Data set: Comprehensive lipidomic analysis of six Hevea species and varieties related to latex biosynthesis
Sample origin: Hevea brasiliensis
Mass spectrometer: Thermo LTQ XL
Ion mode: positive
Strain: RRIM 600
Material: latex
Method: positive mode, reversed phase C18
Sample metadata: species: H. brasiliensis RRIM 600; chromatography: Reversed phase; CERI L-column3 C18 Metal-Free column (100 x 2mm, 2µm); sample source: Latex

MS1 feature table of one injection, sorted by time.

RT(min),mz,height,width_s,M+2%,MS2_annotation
27.40,1091.0,1.5e4,24,-,
27.40,950.8,1.3e4,16,-,
27.40,249.1,7.2e3,48,-,
27.40,1461.1,7.1e3,16,-,
27.47,900.8,3.0e5,20,27,
27.47,928.8,1.6e5,20,-,
27.47,874.8,8.9e4,16,-,
27.47,601.5,3.4e4,16,-,
27.47,1574.4,2.5e4,16,-,
27.47,905.8,2.5e4,16,-,
27.47,921.7,1.8e4,24,-,
27.47,397.4,1.7e4,20,-,
27.47,1438.5,1.6e4,20,-,
27.47,702.6,7.6e3,40,-,
27.54,810.8,2.5e4,28,14,
27.54,685.6,1.5e4,28,-,
27.61,647.5,2.6e4,20,-,
27.61,836.8,1.5e4,28,-,
27.61,864.8,6.6e3,57,-,
27.68,913.8,4.2e4,16,19,
27.68,958.8,1.8e4,28,-,
27.68,1512.5,1.6e4,12,-,
27.68,1463.1,1.4e4,16,-,
27.68,203.1,9.5e3,97,-,
27.68,862.8,9.3e3,28,-,
27.74,894.8,1.1e5,12,24,
27.74,922.8,5.4e4,16,20,
27.74,1489.1,3.6e4,20,-,
27.74,1495.1,1.4e4,20,-,
27.74,1469.1,6.9e3,20,-,
27.81,850.8,5.2e4,20,-,
27.81,824.8,5.0e4,20,-,
27.81,551.5,2.0e4,20,-,
27.81,978.9,8.0e3,36,-,
27.88,902.8,2.4e5,16,-,TG 54:3; C57H104O6 [M+NH4]+
27.88,930.8,1.1e5,16,-,
27.88,876.8,7.7e4,20,-,TG 52:2; C55H102O6 [M+NH4]+
27.88,603.5,3.3e4,16,-,
27.88,1159.0,2.9e4,16,-,
27.88,905.8,2.4e4,16,-,
27.88,1587.5,2.0e4,16,-,
27.88,577.5,1.7e4,20,-,
27.88,716.2,1.3e4,251,-,
27.88,916.8,9.5e3,20,-,
27.88,397.4,9.4e3,20,-,
27.88,1341.1,7.1e3,24,-,
27.94,838.8,2.1e4,49,-,
27.94,1465.1,1.4e4,16,-,
28.01,1491.2,4.8e4,20,-,
28.01,1161.0,3.0e4,20,-,
28.01,1496.1,2.0e4,32,-,
28.01,1519.2,1.1e4,36,-,
28.01,890.8,6.6e3,28,-,
28.08,792.2,2.2e4,372,-,
28.08,745.3,9.4e3,190,-,
28.08,341.1,7.7e3,36,-,
28.15,923.8,3.2e4,16,-,
28.21,904.8,9.9e4,16,-,TG 54:2; C57H106O6 [M+NH4]+
28.21,878.8,5.7e4,20,-,TG 52:1; C55H104O6 [M+NH4]+
28.21,932.9,4.0e4,20,26,
28.21,1493.2,4.0e4,32,-,
28.21,852.8,3.3e4,24,22,
28.21,807.2,2.5e4,259,-,
28.21,715.2,2.3e4,312,-,
28.21,1258.6,1.6e4,291,-,
28.21,685.6,1.5e4,20,-,
28.21,605.5,1.2e4,45,-,
28.21,1467.2,9.7e3,40,-,
28.21,918.8,6.4e3,28,-,
28.28,1498.1,1.5e4,32,-,
28.28,1521.2,9.5e3,28,-,
28.28,503.1,7.5e3,105,-,
28.28,331.2,7.0e3,137,-,
28.35,1227.1,5.7e4,12,-,
28.35,1003.3,3.2e4,113,-,
28.35,595.2,1.4e4,223,-,
28.35,1255.1,1.3e4,16,-,
28.35,698.2,9.0e3,267,-,
28.35,702.6,6.4e3,105,-,
28.42,1011.5,1.4e4,218,-,
28.42,789.2,8.1e3,182,-,
28.42,349.2,6.8e3,126,-,
28.48,1229.1,8.3e4,20,-,
28.48,1257.1,2.3e4,16,-,
28.48,1495.2,2.2e4,32,-,
28.48,341.1,7.8e3,138,-,
28.55,950.8,1.1e5,16,-,
28.55,978.9,4.3e4,16,-,
28.55,906.8,3.5e4,20,-,
28.55,880.8,2.0e4,41,-,
28.55,934.9,1.6e4,32,-,
28.55,355.1,1.2e4,89,-,
28.55,685.6,1.2e4,53,-,
28.55,1497.1,8.2e3,32,-,
28.69,762.3,1.2e4,251,-,
28.69,223.1,1.0e4,190,-,
28.69,1260.5,8.8e3,24,-,
28.69,894.8,7.7e3,28,-,
28.69,281.1,7.4e3,40,-,
28.75,1295.1,6.7e4,16,-,
